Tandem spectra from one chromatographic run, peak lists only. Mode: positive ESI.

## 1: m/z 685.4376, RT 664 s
• 685.437;100

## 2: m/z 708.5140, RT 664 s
• 665.463;9
• 664.459;28
• 663.456;70
• 609.395;7
• 608.396;38
• 607.390;98
• 553.333;5
• 552.330;37
• 551.327;100
• 497.270;5
• 496.266;28
• 495.263;85
• 440.203;7
• 439.197;14

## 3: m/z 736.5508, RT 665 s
• 736.553;100
• 733.590;2
• 674.560;3
• 673.564;9
• 672.556;22
• 669.546;6
• 615.543;2
• 614.549;5
• 481.314;9
• 480.308;25
• 418.316;3
• 417.310;5
• 416.306;15
• 369.343;3
• 358.297;4
• 315.184;3
• 226.932;3
• 74.062;5

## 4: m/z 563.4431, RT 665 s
• 563.442;100
• 561.521;7
• 561.385;2
• 560.519;21
• 308.196;7
• 307.192;31
• 285.208;2
• 226.933;1
• 217.141;1
• 199.131;2
• 159.094;2
• 158.940;1
• 149.072;5
• 147.090;1
• 145.075;2
• 121.072;2
• 107.055;1
• 95.018;8

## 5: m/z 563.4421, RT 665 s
• 563.442;100
• 561.525;9
• 560.520;27
• 559.524;1
• 309.197;2
• 308.193;8
• 307.191;33
• 285.209;3
• 226.934;2
• 163.090;1
• 161.074;2
• 158.940;2
• 149.072;5
• 145.076;2
• 135.090;2
• 119.058;2
• 107.056;2
• 95.018;8

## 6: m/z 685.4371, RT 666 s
• 685.437;100

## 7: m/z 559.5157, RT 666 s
• 559.516;100
• 307.191;12
• 285.207;1
• 279.217;1
• 171.094;1
• 161.073;1
• 159.094;1
• 149.071;2
• 145.076;1
• 121.073;1
• 107.056;1
• 95.018;2

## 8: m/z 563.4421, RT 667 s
• 563.442;100
• 561.522;12
• 560.519;44
• 308.194;7
• 307.191;35
• 285.208;2
• 161.073;2
• 149.072;6
• 145.076;2
• 119.058;2
• 107.056;2
• 95.018;8

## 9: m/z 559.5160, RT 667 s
• 559.516;100
• 307.191;8
• 285.209;1
• 149.071;1
• 135.090;1
• 95.018;1
• 93.039;1

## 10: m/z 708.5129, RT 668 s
• 706.526;5
• 705.586;5
• 665.462;11
• 664.454;27
• 663.451;68
• 609.397;8
• 608.398;35
• 607.389;70
• 553.334;9
• 552.328;29
• 551.325;100
• 496.264;27
• 495.265;83
• 439.192;9
• 373.195;5
• 226.936;5

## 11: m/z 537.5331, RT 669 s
• 299.294;20
• 283.270;17
• 282.266;100
• 281.281;16

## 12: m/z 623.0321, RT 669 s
• 623.030;100
• 559.020;4
• 558.013;19
• 541.008;8
• 540.004;86
• 477.985;29
• 475.993;18
• 457.978;7
• 456.981;4
• 455.982;14
• 415.965;10
• 413.973;12
• 393.962;14
• 373.959;4
• 351.950;4
• 331.944;9
• 289.929;5

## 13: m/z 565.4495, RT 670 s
• 565.452;12
• 563.443;100
• 562.522;8
• 308.195;6
• 307.191;22
• 226.934;4
• 149.071;4
• 95.018;6

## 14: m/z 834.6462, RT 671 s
• 834.647;100
• 831.700;1

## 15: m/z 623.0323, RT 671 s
• 623.033;100
• 558.014;40
• 541.005;10
• 540.003;97
• 477.987;37
• 475.991;23
• 455.982;19
• 415.968;12
• 413.971;11
• 393.963;18
• 351.951;10
• 333.940;4
• 331.942;8
• 329.949;6
• 291.925;5
• 290.910;5
• 289.930;8
• 245.919;5

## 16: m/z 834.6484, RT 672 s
• 834.648;100
• 831.615;1
• 765.589;1

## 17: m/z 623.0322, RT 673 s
• 623.033;100
• 621.419;4
• 558.016;29
• 541.007;12
• 540.006;76
• 477.985;31
• 475.991;15
• 457.981;6
• 455.983;14
• 415.965;7
• 413.971;10
• 393.962;15
• 351.949;6
• 331.946;13
• 289.933;7

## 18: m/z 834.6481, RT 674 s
• 834.646;100
• 832.646;1
• 832.116;1
• 831.486;1
• 559.508;1
• 405.345;1
• 357.188;1
• 248.996;1
• 247.122;1
• 226.931;2
• 204.051;1
• 197.061;1
• 158.945;1
• 140.059;1

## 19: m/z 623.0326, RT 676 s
• 623.032;100
• 558.014;23
• 541.009;8
• 540.004;70
• 477.985;24
• 475.989;9
• 457.977;3
• 455.980;11
• 415.966;11
• 413.968;6
• 393.964;13
• 373.954;3
• 351.948;5
• 333.936;4
• 331.942;8
• 289.929;5

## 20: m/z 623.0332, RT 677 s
• 623.031;100
• 559.014;5
• 558.015;20
• 541.007;9
• 540.004;80
• 477.986;30
• 475.989;15
• 457.979;5
• 456.986;4
• 455.982;13
• 415.964;14
• 413.970;9
• 393.962;14
• 373.956;4
• 353.945;4
• 351.951;5
• 331.945;6
• 291.924;4

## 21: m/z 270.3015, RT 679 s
• 270.301;100
• 268.250;2
• 256.259;2
• 227.238;2
• 226.237;14
• 186.200;34
• 184.186;4
• 97.073;2

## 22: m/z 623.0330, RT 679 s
• 623.032;100
• 558.013;20
• 541.007;11
• 540.003;84
• 477.985;25
• 475.992;17
• 457.980;5
• 455.980;8
• 415.968;13
• 413.974;11
• 393.962;14
• 373.955;4
• 353.947;4
• 351.957;6
• 331.941;7
• 329.949;4
• 289.930;5

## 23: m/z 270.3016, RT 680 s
• 270.303;100
• 268.254;6
• 256.255;2
• 230.121;2
• 227.232;2
• 226.235;21
• 204.040;2
• 186.201;35
• 184.186;2
• 158.167;4
• 147.052;2
• 145.074;2
• 83.053;2

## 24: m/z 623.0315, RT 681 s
• 623.032;100
• 559.024;4
• 558.017;20
• 541.002;9
• 540.003;71
• 478.977;4
• 477.985;26
• 475.990;21
• 457.979;4
• 455.981;13
• 415.968;12
• 413.973;12
• 395.958;4
• 393.962;12
• 351.951;8
• 333.940;4
• 331.942;7
• 269.924;5

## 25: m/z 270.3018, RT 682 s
• 270.302;100
• 268.252;2
• 254.234;3
• 230.122;3
• 227.238;4
• 226.235;15
• 205.028;2
• 189.097;2
• 187.203;5
• 186.201;30
• 184.183;4
• 102.099;5
• 69.034;1

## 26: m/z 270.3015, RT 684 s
• 270.301;100
• 268.250;2
• 254.228;2
• 227.234;4
• 226.234;9
• 187.204;5
• 186.201;34
• 184.186;2
• 111.086;2
• 102.098;2
• 97.071;2

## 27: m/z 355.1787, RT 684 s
• 355.177;100
• 353.220;9
• 353.161;10
• 311.342;5
• 218.057;7
• 217.056;6
• 90.948;6

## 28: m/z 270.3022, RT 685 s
• 270.301;100
• 268.251;2
• 227.235;3
• 226.235;17
• 204.044;2
• 187.201;2
• 186.201;39
• 172.063;2
• 142.132;2
• 102.099;2
• 85.068;2

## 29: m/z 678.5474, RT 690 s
• 678.547;100
• 675.510;2
• 616.561;2
• 615.551;15
• 614.549;32
• 424.299;3
• 423.304;9
• 422.301;41
• 360.315;2
• 359.303;4
• 358.299;12
• 331.248;2
• 226.934;3
• 220.146;2
• 158.939;2
• 150.066;2
• 136.049;3

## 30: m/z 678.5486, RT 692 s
• 678.549;100
• 676.538;1
• 675.490;1
• 663.520;2
• 616.560;2
• 615.550;14
• 614.549;26
• 424.299;2
• 423.303;11
• 422.300;29
• 360.312;2
• 359.301;5
• 358.298;14
• 331.259;2
• 226.936;2
• 220.145;2
• 158.942;1
• 150.066;1

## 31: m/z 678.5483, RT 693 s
• 678.548;100
• 675.522;3
• 616.553;3
• 615.552;9
• 614.547;30
• 424.304;3
• 423.302;11
• 422.300;32
• 407.274;1
• 360.311;2
• 359.298;3
• 358.298;18
• 331.255;2
• 150.066;3
• 136.048;3

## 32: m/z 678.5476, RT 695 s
• 678.548;100
• 676.508;3
• 615.549;13
• 614.548;35
• 607.395;3
• 543.503;2
• 424.311;2
• 423.301;7
• 422.301;41
• 389.187;2
• 373.191;2
• 358.300;15
• 329.153;3
• 311.134;2
• 278.251;2
• 276.214;2
• 223.079;3
• 206.132;3

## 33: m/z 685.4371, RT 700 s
• 685.436;100
• 683.566;7
• 683.436;6
• 682.611;4
• 614.536;4
• 432.320;3
• 355.183;4
• 353.152;6
• 345.156;4
• 305.163;4
• 293.123;35
• 251.073;4
• 226.934;8
• 209.061;3
• 201.143;4
• 193.068;4
• 181.065;4
• 169.025;4

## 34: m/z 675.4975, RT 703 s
• 675.495;84
• 294.127;15
• 293.123;100

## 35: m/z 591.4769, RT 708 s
• 591.479;100
• 589.544;5
• 589.404;7
• 588.550;22
• 336.247;2
• 335.246;17
• 310.297;5
• 308.194;10
• 307.249;4
• 307.192;42
• 285.209;2
• 197.063;2
• 193.064;3
• 149.074;5
• 123.089;3
• 95.054;2
• 95.017;8
• 90.945;4

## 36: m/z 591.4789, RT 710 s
• 591.482;100
• 589.560;10
• 589.401;9
• 588.553;36
• 356.384;5
• 336.250;5
• 335.246;43
• 335.207;3
• 310.296;5
• 308.194;4
• 307.192;28
• 303.177;3
• 161.109;3
• 158.941;4
• 157.085;4
• 95.017;12

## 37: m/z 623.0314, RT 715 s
• 623.031;100
• 621.404;4
• 559.021;4
• 558.017;28
• 540.999;9
• 540.006;72
• 477.985;21
• 475.988;18
• 457.972;5
• 455.987;11
• 415.970;11
• 413.974;5
• 393.964;16
• 373.961;5
• 351.955;5
• 333.940;5
• 331.939;11
• 289.931;5

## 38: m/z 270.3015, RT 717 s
• 270.302;100
• 268.250;3
• 254.234;2
• 227.239;2
• 226.236;14
• 210.205;2
• 187.202;3
• 186.202;30
• 184.185;4
• 182.128;2
• 157.196;2
• 102.098;2
• 69.035;2

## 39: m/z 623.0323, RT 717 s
• 623.032;100
• 559.024;4
• 558.016;24
• 541.006;10
• 540.004;88
• 478.988;5
• 477.986;32
• 475.989;16
• 457.982;7
• 455.985;13
• 415.967;12
• 413.969;12
• 393.963;17
• 353.945;6
• 351.952;6
• 331.947;6
• 289.927;5
• 287.936;4

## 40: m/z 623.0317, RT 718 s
• 623.032;100
• 559.021;4
• 558.015;27
• 541.005;14
• 540.005;76
• 477.986;24
• 475.988;18
• 457.980;6
• 455.982;14
• 415.967;9
• 413.975;13
• 395.962;4
• 393.962;21
• 351.951;5
• 331.942;5
• 311.935;4
• 289.929;4
• 125.964;4

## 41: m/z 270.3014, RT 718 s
• 270.301;100
• 268.245;3
• 256.253;2
• 254.234;3
• 230.122;2
• 226.235;24
• 204.042;6
• 187.206;3
• 186.202;35
• 184.185;6
• 156.151;2
• 102.099;2
• 97.071;2

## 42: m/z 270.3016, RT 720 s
• 270.302;100
• 254.234;3
• 230.121;4
• 227.237;8
• 226.234;8
• 204.044;2
• 187.205;6
• 186.200;33
• 184.185;5
• 161.086;2
• 136.021;2
• 128.117;2
• 86.068;4
• 85.067;2

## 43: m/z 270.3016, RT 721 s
• 270.301;100
• 268.252;3
• 230.121;2
• 227.238;3
• 226.235;18
• 204.044;4
• 187.204;2
• 186.201;35
• 184.178;2
• 142.136;2
• 100.082;3
• 83.052;3
• 69.034;3

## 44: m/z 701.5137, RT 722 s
• 701.513;100
• 699.532;4
• 294.127;15
• 293.123;88
• 226.933;6

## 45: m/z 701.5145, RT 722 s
• 701.514;88
• 294.127;15
• 293.124;100
• 226.934;5

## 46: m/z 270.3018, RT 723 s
• 270.301;100
• 268.250;7
• 228.216;2
• 227.239;4
• 226.236;10
• 187.206;2
• 186.201;35
• 184.186;3
• 121.077;2
• 102.098;2
• 97.071;2

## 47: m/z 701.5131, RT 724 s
• 701.513;89
• 294.127;15
• 293.124;100

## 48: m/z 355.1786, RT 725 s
• 355.179;100
• 353.161;7
• 287.121;7
• 251.116;5
• 223.082;9
• 217.066;8
• 184.956;6
• 179.050;7
• 158.939;8
• 90.945;11
• 80.915;7

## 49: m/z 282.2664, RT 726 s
• 282.265;35
• 241.258;19
• 240.252;100
• 217.063;5
• 109.071;6
• 100.083;10
• 99.051;7
• 98.065;5
• 97.072;7
• 95.054;6
• 72.045;6

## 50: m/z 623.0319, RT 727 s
• 623.033;100
• 559.022;4
• 558.015;26
• 541.007;8
• 540.004;77
• 478.976;4
• 477.985;35
• 475.990;17
• 457.979;6
• 455.984;15
• 415.967;12
• 413.970;14
• 393.963;17
• 353.950;5
• 351.952;8
• 331.944;10
• 291.927;5
• 289.929;6

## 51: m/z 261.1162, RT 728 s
• 261.116;100
• 259.102;3
• 245.138;8
• 204.036;4
• 189.075;5
• 177.064;3
• 146.084;4
• 121.940;4

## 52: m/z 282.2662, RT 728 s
• 282.267;52
• 241.254;15
• 240.252;100
• 238.234;10
• 215.868;6
• 210.865;7
• 202.027;6
• 170.002;6
• 165.142;7
• 139.123;6
• 128.114;13
• 114.099;6
• 111.087;10
• 109.073;7
• 109.047;5
• 99.049;6
• 97.070;19
• 83.053;6

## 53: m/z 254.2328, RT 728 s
• 254.230;19
• 212.219;100
• 185.109;5
• 142.134;7
• 139.051;7
• 123.090;11
• 95.056;10
• 83.048;4
• 81.036;6
• 69.034;5

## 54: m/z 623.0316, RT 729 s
• 623.031;100
• 559.018;5
• 558.015;27
• 541.005;8
• 540.004;83
• 477.985;34
• 475.989;21
• 457.980;5
• 455.983;15
• 415.966;11
• 413.972;14
• 393.964;20
• 353.949;4
• 351.950;8
• 331.944;12
• 329.947;4
• 309.939;4
• 290.914;4

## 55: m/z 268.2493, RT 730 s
• 268.250;24
• 227.239;7
• 226.236;100
• 187.204;7
• 186.202;67
• 184.183;5
• 142.132;6
• 137.108;7
• 128.118;6
• 123.087;7
• 85.069;5
• 83.052;11

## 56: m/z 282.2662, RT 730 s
• 282.266;24
• 280.209;4
• 241.255;18
• 240.253;100
• 238.235;10
• 151.125;8
• 128.117;5
• 126.101;4
• 111.087;4
• 109.072;5
• 85.070;5
• 83.053;5
• 69.035;5

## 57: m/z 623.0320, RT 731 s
• 623.032;100
• 558.014;28
• 541.007;9
• 540.004;78
• 478.984;4
• 477.985;29
• 475.990;18
• 457.979;5
• 455.982;15
• 415.966;11
• 413.970;11
• 393.963;19
• 373.955;4
• 353.947;4
• 351.951;8
• 333.939;4
• 331.943;9
• 289.931;7

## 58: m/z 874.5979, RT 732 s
• 874.597;39
• 788.569;5
• 787.564;11
• 690.587;5
• 689.587;9
• 668.606;12
• 667.602;25
• 226.935;11
• 208.982;5
• 207.979;100
• 120.939;5

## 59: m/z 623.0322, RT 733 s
• 623.032;100
• 559.017;4
• 558.015;25
• 541.006;8
• 540.004;74
• 477.985;30
• 475.990;17
• 457.979;6
• 455.983;12
• 415.965;9
• 413.971;7
• 393.964;15
• 351.951;6
• 331.944;8
• 289.932;4
• 269.924;4
• 200.933;5
• 125.965;4

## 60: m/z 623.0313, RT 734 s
• 623.032;100
• 558.015;26
• 541.005;8
• 540.005;74
• 477.986;26
• 475.990;14
• 457.976;4
• 455.982;13
• 415.967;10
• 413.972;9
• 393.963;16
• 351.951;5
• 331.942;8
• 289.930;4

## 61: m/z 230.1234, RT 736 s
• 230.123;100
• 189.094;14
• 172.065;6
• 150.933;9
• 149.057;30
• 148.062;31
• 141.959;6
• 134.936;6
• 129.942;6
• 128.936;12
• 125.063;6
• 124.060;63
• 120.937;7
• 119.944;8
• 118.939;40
• 117.932;7
• 116.923;14
• 107.030;30

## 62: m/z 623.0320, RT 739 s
• 623.032;100
• 558.015;26
• 541.007;10
• 540.004;84
• 477.985;31
• 475.990;20
• 457.980;6
• 455.982;16
• 415.967;10
• 413.971;12
• 393.963;19
• 351.951;6
• 331.943;8
• 289.931;5

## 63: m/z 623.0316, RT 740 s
• 623.031;100
• 558.015;27
• 541.007;10
• 540.004;79
• 478.985;4
• 477.985;30
• 475.990;17
• 457.978;5
• 455.982;15
• 415.966;11
• 413.970;12
• 393.964;18
• 351.951;6
• 331.943;9
• 289.930;6
• 269.924;4

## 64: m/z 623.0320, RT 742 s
• 623.032;100
• 558.015;27
• 541.005;9
• 540.004;88
• 477.985;34
• 475.989;18
• 457.979;5
• 455.983;16
• 415.966;11
• 413.971;12
• 395.959;4
• 393.963;21
• 353.946;4
• 351.951;8
• 333.940;4
• 331.943;10
• 289.931;6
• 269.922;4

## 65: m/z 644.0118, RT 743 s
• 644.010;100
• 602.018;9
• 521.502;5
• 520.503;16
• 518.482;8
• 502.495;14
• 500.478;13
• 492.832;5
• 474.836;5
• 341.202;8
• 327.219;7
• 325.201;16
• 266.895;8
• 264.256;14
• 262.236;7
• 250.921;16
• 232.915;6
• 214.899;28

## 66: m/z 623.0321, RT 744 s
• 623.032;100
• 558.015;26
• 541.007;10
• 540.004;84
• 477.986;30
• 475.990;18
• 457.978;5
• 455.983;15
• 415.966;11
• 413.971;12
• 393.963;18
• 373.958;4
• 353.947;4
• 351.951;8
• 331.944;10
• 290.915;3
• 289.932;6
• 269.923;4

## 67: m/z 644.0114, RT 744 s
• 644.013;100
• 602.021;15
• 520.498;11
• 519.489;13
• 503.496;11
• 502.492;8
• 500.477;10
• 422.815;8
• 325.201;8
• 280.254;7
• 264.248;9
• 262.241;12
• 248.883;13
• 244.897;8
• 232.914;8
• 230.874;11
• 220.888;7
• 214.904;13

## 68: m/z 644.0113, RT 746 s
• 644.010;100
• 622.028;6
• 602.026;10
• 518.497;5
• 502.500;7
• 341.194;4
• 340.183;3
• 336.876;3
• 329.127;4
• 327.220;5
• 326.203;5
• 325.204;10
• 266.897;3
• 264.255;3
• 262.237;3
• 250.927;4
• 246.844;4
• 214.902;8

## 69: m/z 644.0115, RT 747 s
• 644.011;100
• 623.033;4
• 622.027;5
• 602.021;13
• 593.919;4
• 519.494;5
• 341.194;10
• 339.187;5
• 325.204;8
• 318.785;4
• 262.916;5
• 250.925;4
• 248.882;7
• 246.845;4
• 232.911;5
• 214.900;6
• 188.904;5
• 148.952;4

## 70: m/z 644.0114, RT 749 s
• 644.011;100
• 622.030;6
• 605.068;2
• 602.022;10
• 540.007;2
• 394.863;3
• 357.148;2
• 355.219;2
• 341.199;4
• 327.217;7
• 326.209;3
• 325.203;16
• 324.192;4
• 282.866;3
• 253.884;2
• 248.889;6
• 244.903;3
• 232.909;3

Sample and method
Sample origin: Lobophytum sp.
Instrument: maXis
Material: soft coral extract
Title: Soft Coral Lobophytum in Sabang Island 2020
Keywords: Soft Coral, Diterpene, Cembranoids
